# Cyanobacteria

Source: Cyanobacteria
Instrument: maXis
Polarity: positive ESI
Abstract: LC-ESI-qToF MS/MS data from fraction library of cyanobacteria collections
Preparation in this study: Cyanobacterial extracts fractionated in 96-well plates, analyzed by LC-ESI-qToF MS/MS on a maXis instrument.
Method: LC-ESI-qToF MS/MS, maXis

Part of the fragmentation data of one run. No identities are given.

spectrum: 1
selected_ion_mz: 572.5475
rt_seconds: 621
mz_values: [106.956, 129.986, 140.077, 165.015, 173.081, 174.127, 193.126, 197.999, 202.121, 220.129, 230.119, 232.978, 249.133, 267.146, 298.682, 302.152, 311.229, 350.947, 372.921, 400.247, 460.270, 461.277, 473.117, 512.376, 540.866, 569.318, 570.315, 570.381]
intensity_values: [20, 20, 20, 19, 19, 19, 22, 26, 29, 21, 24, 19, 19, 35, 26, 19, 21, 24, 19, 46, 21, 36, 20, 29, 19, 100, 54, 34]

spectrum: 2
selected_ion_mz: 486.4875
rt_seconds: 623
mz_values: [133.085, 155.066, 169.161, 173.021, 199.009, 202.123, 204.962, 226.946, 262.102, 266.151, 282.886, 294.120, 311.297, 319.135, 321.154, 329.101, 337.214, 361.073, 374.237, 376.251, 428.287, 442.294, 454.780, 467.190, 471.276, 471.795, 483.310, 484.416]
intensity_values: [43, 51, 55, 62, 42, 56, 51, 100, 57, 50, 43, 44, 54, 67, 57, 62, 65, 50, 51, 56, 45, 63, 56, 43, 56, 58, 45, 52]

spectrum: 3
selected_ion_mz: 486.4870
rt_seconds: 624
mz_values: [133.091, 134.096, 148.986, 188.108, 213.064, 216.924, 262.121, 266.130, 275.106, 280.900, 311.299, 336.264, 347.889, 359.138, 374.218, 375.066, 400.834, 420.898, 421.932, 427.282, 450.245, 454.286, 471.210, 479.317, 483.259, 483.373, 483.561, 484.270]
intensity_values: [45, 57, 41, 50, 50, 76, 52, 48, 40, 38, 42, 45, 37, 55, 52, 58, 36, 54, 36, 39, 37, 42, 40, 41, 41, 46, 100, 38]

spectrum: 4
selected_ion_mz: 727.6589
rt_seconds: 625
mz_values: [184.896, 226.956, 252.912, 271.199, 277.119, 293.015, 293.134, 300.973, 305.172, 361.121, 371.184, 385.191, 404.908, 426.094, 429.329, 465.298, 488.866, 546.102, 624.858, 639.738, 661.854, 684.361, 685.435, 686.460, 723.513, 724.509, 724.991, 725.433]
intensity_values: [74, 91, 75, 77, 75, 100, 95, 72, 74, 72, 97, 79, 72, 97, 70, 75, 75, 77, 81, 82, 72, 75, 82, 75, 74, 89, 74, 74]

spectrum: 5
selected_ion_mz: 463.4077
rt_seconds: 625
mz_values: [194.121, 222.111, 225.925, 226.951, 243.940, 256.969, 275.175, 286.990, 329.239, 334.162, 373.968, 393.201, 445.365, 461.187, 461.320]
intensity_values: [84, 76, 100, 74, 69, 98, 74, 71, 60, 90, 79, 53, 60, 86, 60]

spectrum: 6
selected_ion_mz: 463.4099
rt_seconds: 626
mz_values: [133.084, 148.113, 150.913, 158.958, 166.062, 199.092, 222.113, 223.113, 226.955, 240.113, 244.935, 245.100, 298.888, 367.928, 377.195, 393.204, 400.228, 452.265, 460.302, 461.156, 461.390]
intensity_values: [71, 82, 96, 56, 80, 87, 65, 75, 75, 65, 71, 75, 64, 65, 73, 100, 67, 91, 87, 65, 96]

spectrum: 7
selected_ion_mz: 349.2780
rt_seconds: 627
mz_values: [119.074, 140.102, 197.202, 235.926, 283.803, 318.160, 347.122, 347.173, 347.202]
intensity_values: [61, 63, 79, 70, 59, 91, 56, 100, 57]

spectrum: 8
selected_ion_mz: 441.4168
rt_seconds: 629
mz_values: [128.955, 143.036, 173.076, 184.887, 217.103, 227.957, 260.881, 265.952, 275.079, 275.111, 287.152, 306.900, 309.294, 315.156, 316.156, 355.801, 367.192, 371.165, 385.222, 397.213, 413.724, 427.364, 438.172, 438.232, 438.280, 438.443, 439.237, 439.273]
intensity_values: [45, 50, 60, 39, 40, 45, 51, 45, 52, 45, 36, 35, 57, 37, 42, 35, 55, 60, 36, 40, 51, 38, 39, 75, 48, 55, 79, 100]

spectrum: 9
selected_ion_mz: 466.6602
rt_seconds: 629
mz_values: [116.048, 172.114, 194.995, 198.005, 226.956, 238.910, 257.304, 265.958, 294.929, 307.170, 329.262, 378.228, 381.206, 386.958, 423.318, 427.283, 428.286, 463.484, 463.774, 464.200, 464.303, 464.359]
intensity_values: [30, 29, 21, 28, 22, 22, 21, 14, 24, 21, 29, 21, 21, 26, 26, 100, 30, 23, 36, 25, 21, 24]

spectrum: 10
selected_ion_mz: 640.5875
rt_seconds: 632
mz_values: [108.086, 150.123, 156.984, 158.962, 173.951, 177.109, 226.948, 229.019, 268.975, 294.942, 306.891, 311.285, 315.098, 329.168, 335.276, 430.913, 439.137, 447.898, 469.915, 488.777, 561.361, 570.302, 572.090, 595.366, 601.431, 604.338, 611.442, 637.448]
intensity_values: [50, 64, 54, 58, 46, 64, 59, 72, 58, 68, 54, 61, 84, 49, 68, 46, 49, 50, 46, 64, 46, 46, 50, 53, 63, 58, 57, 100]

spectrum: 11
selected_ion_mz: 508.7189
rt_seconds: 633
mz_values: [137.130, 139.068, 142.062, 226.951, 254.294, 270.318, 271.156, 289.162, 305.283, 306.893, 319.300, 374.041, 388.843, 439.152, 439.252, 440.143, 440.291, 441.295, 442.297, 453.786, 464.278, 465.333, 468.209, 491.435, 505.382, 505.516, 506.371, 507.218]
intensity_values: [59, 71, 57, 57, 71, 60, 86, 84, 62, 100, 71, 64, 73, 59, 62, 59, 73, 62, 57, 62, 65, 67, 64, 57, 59, 64, 64, 81]

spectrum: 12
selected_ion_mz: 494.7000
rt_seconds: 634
mz_values: [135.004, 158.959, 167.066, 173.079, 184.894, 219.272, 226.952, 240.269, 242.287, 254.281, 268.304, 270.322, 273.165, 294.939, 295.014, 340.169, 343.141, 362.928, 419.308, 425.137, 427.284, 453.808, 455.807, 464.008, 491.529, 492.422, 492.547, 492.791]
intensity_values: [24, 23, 21, 23, 21, 22, 100, 22, 32, 31, 21, 22, 22, 39, 24, 23, 21, 29, 21, 26, 44, 26, 27, 21, 22, 21, 60, 23]

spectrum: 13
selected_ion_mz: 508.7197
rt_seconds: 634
mz_values: [172.117, 179.114, 188.067, 191.824, 199.096, 230.929, 251.153, 257.129, 265.962, 266.953, 280.298, 313.226, 370.096, 371.163, 374.885, 382.190, 419.129, 433.761, 438.252, 440.266, 441.292, 443.302, 443.361, 445.299, 462.364, 463.370, 471.098, 505.336]
intensity_values: [54, 58, 59, 51, 57, 53, 51, 51, 51, 57, 53, 59, 58, 68, 53, 58, 57, 52, 59, 49, 100, 91, 63, 63, 81, 51, 49, 73]

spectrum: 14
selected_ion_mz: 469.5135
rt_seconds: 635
mz_values: [117.090, 129.989, 155.143, 171.079, 172.117, 200.950, 226.946, 235.084, 241.269, 245.070, 265.964, 283.171, 329.169, 346.659, 381.288, 427.280, 428.300, 464.566, 466.535, 466.828, 467.266, 467.332, 467.362, 467.537]
intensity_values: [23, 17, 20, 22, 18, 19, 20, 21, 20, 22, 50, 14, 19, 23, 21, 30, 16, 18, 88, 28, 12, 19, 19, 100]

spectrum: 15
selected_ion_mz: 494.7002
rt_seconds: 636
mz_values: [108.082, 156.984, 158.960, 167.066, 183.201, 226.951, 240.268, 242.290, 242.915, 243.291, 254.119, 271.321, 271.897, 288.921, 292.967, 329.804, 360.951, 362.929, 413.327, 427.280, 434.892, 455.120, 456.129, 463.283, 491.818, 492.556, 492.791, 493.195]
intensity_values: [17, 21, 38, 16, 23, 100, 17, 19, 24, 20, 23, 18, 16, 17, 16, 17, 19, 32, 21, 22, 17, 27, 18, 39, 21, 38, 18, 39]

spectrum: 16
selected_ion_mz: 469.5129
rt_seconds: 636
mz_values: [128.143, 154.158, 158.973, 172.111, 176.067, 199.973, 226.956, 265.961, 283.167, 314.961, 332.832, 402.753, 427.287, 428.289, 432.327, 453.066, 466.252, 466.441, 466.533, 467.239, 467.331, 467.534]
intensity_values: [31, 23, 26, 37, 23, 22, 17, 29, 20, 21, 23, 28, 47, 16, 21, 19, 21, 24, 89, 41, 18, 100]

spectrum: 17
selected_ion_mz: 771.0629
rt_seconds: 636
mz_values: [158.963, 226.950, 227.952, 268.960, 294.947, 297.075, 299.191, 322.963, 359.870, 362.924, 374.157, 381.292, 383.151, 388.855, 394.185, 430.913, 441.301, 471.219, 498.900, 528.869, 566.884, 630.910, 634.874, 651.853, 707.630, 767.581, 768.248, 769.503]
intensity_values: [41, 100, 12, 8, 8, 9, 7, 8, 9, 17, 7, 7, 7, 11, 7, 33, 9, 8, 27, 7, 9, 7, 10, 7, 9, 8, 8, 15]

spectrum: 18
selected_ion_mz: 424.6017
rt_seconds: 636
mz_values: [135.001, 185.078, 259.076, 339.145, 347.151, 351.148, 353.325, 385.170, 389.220, 422.237]
intensity_values: [98, 79, 67, 100, 61, 72, 82, 65, 81, 68]

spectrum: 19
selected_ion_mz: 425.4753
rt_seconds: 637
mz_values: [123.079, 134.999, 150.054, 218.920, 225.213, 227.948, 239.147, 271.897, 275.924, 285.838, 312.258, 315.162, 337.129, 339.127, 354.976, 357.045, 358.162, 359.863, 361.245, 375.304, 380.297, 385.235, 385.269, 401.209, 404.896, 421.490, 423.113, 423.211]
intensity_values: [62, 58, 82, 59, 58, 54, 56, 54, 61, 59, 55, 73, 52, 51, 56, 54, 51, 63, 61, 83, 52, 94, 100, 56, 63, 51, 56, 68]

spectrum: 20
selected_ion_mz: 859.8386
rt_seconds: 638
mz_values: [158.963, 226.950, 239.923, 265.984, 301.132, 311.046, 315.151, 320.862, 331.124, 345.829, 388.250, 430.916, 439.279, 440.287, 441.296, 441.360, 442.298, 443.079, 443.299, 448.246, 481.572, 526.277, 532.857, 774.387, 792.695, 796.778, 803.544, 857.508]
intensity_values: [7, 26, 7, 7, 7, 9, 13, 8, 7, 9, 8, 16, 9, 7, 100, 8, 30, 8, 17, 7, 7, 10, 8, 8, 7, 8, 8, 7]

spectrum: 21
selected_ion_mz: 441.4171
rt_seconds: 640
mz_values: [158.962, 170.959, 219.060, 226.952, 231.022, 234.995, 242.925, 265.968, 306.894, 308.895, 310.836, 315.102, 315.157, 323.342, 340.209, 350.209, 362.669, 371.095, 371.166, 371.878, 374.003, 399.250, 419.222, 426.246, 438.237, 439.231, 439.277, 439.336]
intensity_values: [23, 22, 28, 22, 35, 27, 25, 25, 30, 23, 42, 23, 25, 35, 23, 30, 26, 25, 33, 31, 27, 30, 28, 27, 34, 29, 100, 25]

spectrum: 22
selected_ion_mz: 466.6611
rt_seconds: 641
mz_values: [97.094, 149.023, 155.060, 158.961, 172.116, 189.012, 189.177, 197.968, 199.098, 215.260, 226.950, 265.964, 341.208, 391.188, 420.314, 426.336, 427.283, 463.273, 463.318, 463.778, 464.292, 464.788]
intensity_values: [31, 41, 28, 33, 32, 30, 33, 31, 39, 30, 44, 100, 47, 32, 31, 35, 34, 27, 36, 22, 37, 31]

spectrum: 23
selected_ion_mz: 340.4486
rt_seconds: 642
mz_values: [143.102, 226.957, 257.135, 275.145, 301.156, 303.294, 303.886, 337.132, 338.350]
intensity_values: [83, 80, 74, 100, 78, 74, 83, 74, 67]

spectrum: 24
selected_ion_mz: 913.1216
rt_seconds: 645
mz_values: [217.054, 218.925, 221.177, 226.951, 265.960, 294.937, 304.971, 325.059, 410.284, 437.790, 441.307, 442.292, 459.881, 480.535, 480.565, 494.569, 495.364, 495.571, 496.574, 504.931, 512.822, 641.830, 644.908, 665.428, 800.756, 822.655, 909.647, 909.886]
intensity_values: [9, 10, 9, 29, 19, 12, 9, 10, 9, 10, 12, 9, 16, 13, 10, 100, 8, 33, 8, 9, 8, 10, 9, 9, 10, 8, 13, 13]

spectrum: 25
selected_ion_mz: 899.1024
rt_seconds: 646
mz_values: [109.100, 158.962, 217.141, 226.951, 250.872, 252.877, 265.961, 320.946, 345.899, 352.809, 362.923, 430.912, 478.329, 480.553, 481.554, 483.570, 486.322, 490.891, 524.891, 583.887, 597.826, 605.914, 680.862, 694.092, 761.633, 777.064, 834.785, 854.807]
intensity_values: [11, 22, 9, 26, 10, 9, 9, 10, 12, 9, 9, 17, 11, 100, 37, 9, 10, 12, 10, 10, 10, 10, 9, 12, 9, 14, 10, 10]

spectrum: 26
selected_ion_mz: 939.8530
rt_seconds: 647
mz_values: [226.951, 242.922, 311.931, 362.923, 410.944, 430.913, 441.300, 443.206, 472.243, 520.580, 521.583, 522.155, 522.606, 526.428, 526.479, 562.791, 566.892, 573.138, 634.881, 666.844, 770.829, 781.870, 783.830, 827.627, 893.492, 928.691, 935.903, 936.822]
intensity_values: [100, 26, 26, 32, 24, 31, 28, 29, 22, 67, 22, 26, 48, 22, 22, 25, 23, 27, 31, 25, 23, 27, 26, 23, 23, 22, 25, 31]

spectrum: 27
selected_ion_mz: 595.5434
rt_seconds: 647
mz_values: [120.984, 129.986, 158.968, 173.079, 184.891, 188.065, 213.079, 226.950, 252.871, 253.067, 291.223, 369.178, 448.403, 456.831, 457.018, 458.926, 464.518, 469.247, 481.290, 507.303, 524.823, 525.286, 526.300, 531.623, 533.385, 563.377, 592.869, 593.409]
intensity_values: [15, 17, 16, 17, 13, 17, 19, 55, 28, 13, 14, 24, 13, 14, 14, 13, 16, 15, 19, 19, 14, 36, 14, 15, 20, 20, 16, 100]

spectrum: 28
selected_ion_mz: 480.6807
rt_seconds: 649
mz_values: [209.112, 217.147, 222.178, 226.949, 242.285, 256.303, 315.151, 345.862, 354.425, 382.182, 407.237, 413.275, 417.138, 422.479, 437.760, 441.297, 442.301, 443.303, 446.790, 456.146, 460.328, 477.267, 477.315, 478.233, 478.301, 478.392]
intensity_values: [4, 4, 4, 4, 4, 3, 3, 4, 3, 4, 3, 5, 3, 3, 4, 100, 46, 10, 5, 4, 4, 3, 4, 5, 3, 3]

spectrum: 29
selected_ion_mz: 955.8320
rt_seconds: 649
mz_values: [189.089, 197.980, 216.924, 226.953, 252.874, 265.171, 265.962, 306.905, 346.002, 355.044, 368.944, 415.202, 430.918, 441.297, 447.913, 470.010, 470.830, 494.561, 508.567, 536.796, 573.357, 659.511, 751.890, 782.465, 889.617, 940.546, 943.520, 953.682]
intensity_values: [49, 43, 55, 100, 45, 64, 47, 41, 55, 59, 60, 50, 45, 45, 48, 43, 44, 47, 42, 50, 47, 41, 44, 57, 51, 48, 48, 52]

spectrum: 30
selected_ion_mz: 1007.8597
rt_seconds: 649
mz_values: [158.961, 197.972, 200.953, 221.958, 253.881, 352.921, 362.920, 382.022, 386.860, 402.010, 430.912, 441.283, 443.310, 445.840, 523.269, 541.819, 607.850, 662.411, 690.835, 774.099, 783.807, 801.683, 939.598, 940.601, 941.599, 942.593, 943.630, 976.540]
intensity_values: [8, 4, 4, 5, 6, 5, 7, 4, 5, 5, 4, 7, 4, 7, 4, 5, 5, 5, 5, 5, 5, 4, 100, 57, 19, 5, 4, 4]

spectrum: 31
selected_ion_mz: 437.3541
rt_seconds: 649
mz_values: [184.891, 185.890, 229.157, 253.881, 265.952, 298.978, 320.868, 343.929, 377.385, 433.917, 435.211, 435.228, 435.311, 435.348]
intensity_values: [39, 67, 57, 59, 51, 76, 51, 57, 64, 53, 50, 100, 61, 50]

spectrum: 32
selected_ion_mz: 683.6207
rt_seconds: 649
mz_values: [129.983, 175.084, 177.104, 191.067, 205.121, 226.955, 227.951, 251.083, 257.103, 264.271, 265.255, 299.071, 300.285, 312.300, 343.214, 362.915, 401.225, 401.938, 426.908, 430.912, 475.162, 483.185, 498.916, 613.337, 620.429, 680.389, 681.402, 681.490]
intensity_values: [64, 80, 94, 62, 59, 64, 72, 100, 71, 61, 58, 59, 65, 64, 67, 88, 72, 61, 64, 58, 59, 71, 59, 71, 77, 71, 83, 65]

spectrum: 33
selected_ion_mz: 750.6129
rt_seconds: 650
mz_values: [226.948, 441.294, 654.317, 683.438, 693.347, 694.344, 695.346, 709.291, 709.378, 710.384, 711.378, 712.381, 713.379, 747.845]
intensity_values: [3, 2, 2, 3, 5, 3, 4, 2, 100, 41, 53, 15, 7, 2]

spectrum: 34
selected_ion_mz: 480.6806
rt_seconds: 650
mz_values: [173.104, 226.963, 228.269, 242.284, 243.942, 252.165, 256.298, 257.303, 274.142, 285.182, 311.010, 327.120, 329.120, 333.219, 355.208, 432.313, 441.295, 442.299, 443.313, 476.141, 477.319, 478.314, 478.527]
intensity_values: [5, 5, 3, 8, 4, 3, 4, 7, 3, 3, 3, 3, 4, 4, 3, 3, 100, 50, 6, 4, 4, 2, 4]

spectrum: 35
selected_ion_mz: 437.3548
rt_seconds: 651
mz_values: [134.163, 149.017, 163.846, 184.887, 203.905, 240.048, 252.965, 263.277, 298.970, 300.969, 301.981, 313.123, 343.345, 347.291, 351.165, 357.141, 368.183, 371.150, 372.167, 388.849, 396.142, 397.974, 406.650, 434.278, 434.364, 435.306, 435.344]
intensity_values: [65, 63, 52, 44, 73, 54, 59, 66, 66, 72, 58, 56, 66, 62, 56, 58, 58, 55, 59, 77, 76, 82, 59, 90, 66, 51, 100]

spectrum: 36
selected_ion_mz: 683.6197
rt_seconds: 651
mz_values: [141.015, 189.157, 197.970, 226.951, 227.959, 251.114, 254.277, 265.121, 270.998, 271.079, 281.000, 300.288, 305.159, 367.946, 387.219, 413.265, 429.080, 430.392, 431.069, 441.297, 496.270, 498.906, 537.901, 613.344, 614.346, 667.615, 669.367, 681.421]
intensity_values: [39, 36, 40, 100, 41, 45, 38, 37, 41, 38, 39, 47, 52, 37, 51, 43, 37, 50, 38, 64, 45, 45, 41, 67, 37, 41, 43, 64]

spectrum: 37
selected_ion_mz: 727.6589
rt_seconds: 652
mz_values: [158.961, 176.937, 182.975, 219.010, 226.952, 252.881, 255.160, 265.961, 272.981, 311.190, 312.304, 313.229, 329.082, 356.357, 379.898, 388.845, 390.909, 435.352, 456.741, 524.837, 527.793, 592.813, 657.368, 658.389, 663.436, 685.426, 686.432, 725.537]
intensity_values: [49, 43, 46, 44, 42, 76, 41, 42, 45, 46, 44, 42, 41, 42, 42, 42, 45, 53, 43, 78, 42, 100, 62, 42, 46, 80, 58, 42]

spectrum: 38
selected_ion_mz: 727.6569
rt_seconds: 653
mz_values: [158.963, 184.886, 208.940, 217.079, 226.955, 252.872, 265.961, 294.945, 329.251, 363.214, 365.752, 413.816, 441.276, 441.306, 465.083, 481.144, 558.860, 594.914, 645.295, 660.517, 661.863, 685.436, 685.536, 686.441, 687.455, 725.199, 725.485, 725.649]
intensity_values: [67, 54, 59, 58, 100, 71, 57, 66, 71, 62, 54, 54, 58, 74, 54, 54, 61, 64, 63, 58, 55, 97, 72, 72, 58, 71, 82, 59]

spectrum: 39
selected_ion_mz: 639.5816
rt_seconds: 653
mz_values: [132.056, 158.965, 199.098, 226.945, 255.226, 257.132, 283.264, 285.270, 288.174, 299.721, 311.291, 322.255, 339.174, 341.034, 355.339, 356.338, 368.963, 436.964, 441.317, 442.292, 507.123, 538.479, 569.301, 620.647, 636.477, 637.306, 637.351, 637.451]
intensity_values: [53, 43, 70, 100, 44, 38, 77, 38, 44, 45, 46, 45, 38, 39, 41, 39, 42, 42, 48, 55, 44, 50, 40, 41, 62, 51, 41, 45]

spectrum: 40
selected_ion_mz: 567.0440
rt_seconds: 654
mz_values: [133.101, 158.963, 165.092, 171.107, 226.050, 226.949, 227.950, 229.076, 265.968, 267.284, 270.275, 282.324, 287.135, 294.939, 362.926, 378.871, 388.882, 390.195, 430.912, 469.324, 511.573, 519.316, 520.605, 523.332, 527.434, 534.829, 562.361, 564.379]
intensity_values: [14, 36, 11, 9, 8, 48, 10, 8, 12, 8, 8, 8, 11, 19, 100, 9, 9, 11, 26, 8, 8, 8, 10, 8, 9, 8, 8, 8]

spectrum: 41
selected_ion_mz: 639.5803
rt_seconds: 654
mz_values: [122.101, 143.858, 153.126, 218.913, 226.949, 232.983, 271.149, 283.262, 297.277, 299.205, 300.966, 311.307, 365.163, 365.969, 383.244, 434.850, 434.937, 436.948, 500.954, 549.810, 553.286, 566.881, 569.304, 613.993, 637.359, 637.457, 637.883, 637.957]
intensity_values: [49, 42, 55, 49, 60, 64, 42, 100, 43, 52, 52, 41, 62, 49, 45, 46, 48, 40, 41, 49, 44, 45, 47, 47, 49, 46, 41, 52]

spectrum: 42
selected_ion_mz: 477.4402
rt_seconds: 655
mz_values: [99.980, 127.149, 133.086, 135.003, 161.014, 174.116, 222.139, 226.955, 232.125, 242.286, 256.295, 257.263, 271.002, 325.084, 343.966, 354.358, 374.268, 407.185, 413.857, 432.302, 435.452, 441.299, 459.275, 460.299, 474.103, 474.312, 475.288, 475.325]
intensity_values: [47, 44, 37, 29, 26, 29, 29, 34, 34, 32, 27, 32, 37, 32, 29, 31, 27, 35, 37, 37, 27, 42, 48, 26, 31, 36, 28, 100]

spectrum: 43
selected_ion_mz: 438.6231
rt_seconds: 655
mz_values: [167.007, 184.951, 186.013, 187.103, 189.013, 214.251, 226.952, 256.262, 283.298, 288.081, 303.118, 316.163, 329.175, 337.861, 354.966, 359.218, 365.453, 371.162, 373.254, 379.848, 379.910, 381.292, 389.169, 414.053, 418.185, 422.505, 428.135, 436.238]
intensity_values: [48, 52, 59, 43, 40, 51, 51, 52, 48, 45, 47, 70, 41, 65, 43, 48, 56, 100, 49, 68, 51, 52, 57, 61, 41, 40, 54, 45]

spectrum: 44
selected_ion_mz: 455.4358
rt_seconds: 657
mz_values: [113.093, 160.998, 181.953, 184.891, 189.026, 252.877, 315.152, 316.148, 317.905, 318.988, 319.885, 320.875, 321.245, 371.172, 378.417, 384.917, 385.206, 413.262, 441.247, 452.477, 453.235, 453.291]
intensity_values: [83, 57, 50, 51, 62, 57, 100, 56, 51, 49, 51, 78, 58, 60, 62, 51, 72, 82, 71, 58, 51, 99]

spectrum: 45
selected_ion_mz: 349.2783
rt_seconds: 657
mz_values: [226.955, 260.230, 265.948, 308.262, 329.284, 347.125, 347.163, 347.191]
intensity_values: [56, 53, 42, 100, 51, 49, 54, 44]

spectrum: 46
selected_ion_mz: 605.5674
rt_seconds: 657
mz_values: [107.081, 123.094, 129.989, 173.078, 179.093, 184.891, 197.081, 207.066, 225.070, 226.945, 265.961, 289.893, 301.215, 339.358, 381.159, 381.186, 395.787, 401.936, 430.910, 439.189, 442.305, 493.270, 494.318, 497.309, 571.343, 582.863, 590.598, 603.410]
intensity_values: [39, 35, 36, 100, 35, 49, 43, 43, 44, 56, 64, 37, 35, 39, 90, 35, 47, 69, 49, 36, 35, 56, 48, 40, 49, 36, 45, 55]

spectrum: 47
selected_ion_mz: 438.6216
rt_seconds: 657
mz_values: [147.081, 167.045, 188.985, 234.002, 238.120, 240.888, 242.286, 253.137, 270.324, 287.141, 300.987, 301.222, 315.156, 357.184, 371.156, 399.759, 415.097, 419.218, 436.299, 436.511, 437.085]
intensity_values: [45, 61, 45, 54, 46, 45, 45, 47, 52, 51, 57, 56, 61, 64, 100, 62, 47, 45, 66, 52, 45]

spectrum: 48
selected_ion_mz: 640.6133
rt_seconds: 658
mz_values: [122.096, 158.962, 193.196, 200.958, 225.112, 226.954, 228.152, 231.195, 243.974, 261.219, 283.259, 285.277, 295.181, 311.289, 312.293, 320.860, 347.169, 354.897, 420.783, 430.925, 447.913, 487.340, 504.961, 507.352, 570.312, 575.775, 638.460, 638.601]
intensity_values: [39, 56, 41, 38, 46, 59, 38, 43, 37, 38, 37, 40, 40, 39, 39, 36, 42, 38, 40, 46, 38, 41, 45, 36, 100, 46, 39, 58]

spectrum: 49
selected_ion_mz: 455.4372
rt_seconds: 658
mz_values: [175.015, 184.887, 194.084, 253.057, 265.967, 271.965, 275.111, 318.316, 371.163, 372.161, 385.170, 386.753, 389.183, 400.128, 413.266, 414.280, 419.253, 441.304, 453.124, 453.209, 453.295, 453.369, 453.522]
intensity_values: [53, 82, 51, 41, 75, 51, 49, 51, 47, 52, 45, 56, 42, 46, 100, 48, 49, 48, 44, 46, 84, 52, 45]

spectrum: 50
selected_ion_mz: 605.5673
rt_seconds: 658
mz_values: [129.987, 133.068, 151.077, 188.110, 189.046, 189.121, 225.073, 226.081, 226.953, 265.959, 294.943, 321.123, 322.133, 381.146, 391.184, 400.897, 420.897, 434.260, 469.927, 470.928, 489.313, 493.277, 493.362, 495.283, 545.365, 567.311, 602.447, 603.400]
intensity_values: [37, 31, 44, 37, 33, 38, 100, 35, 59, 42, 34, 56, 31, 37, 33, 34, 35, 46, 48, 31, 37, 80, 32, 33, 34, 34, 33, 50]

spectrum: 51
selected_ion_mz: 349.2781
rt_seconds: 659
mz_values: [116.109, 145.958, 206.167, 324.936, 346.990, 347.129, 347.174, 347.204]
intensity_values: [50, 46, 55, 45, 44, 46, 100, 45]
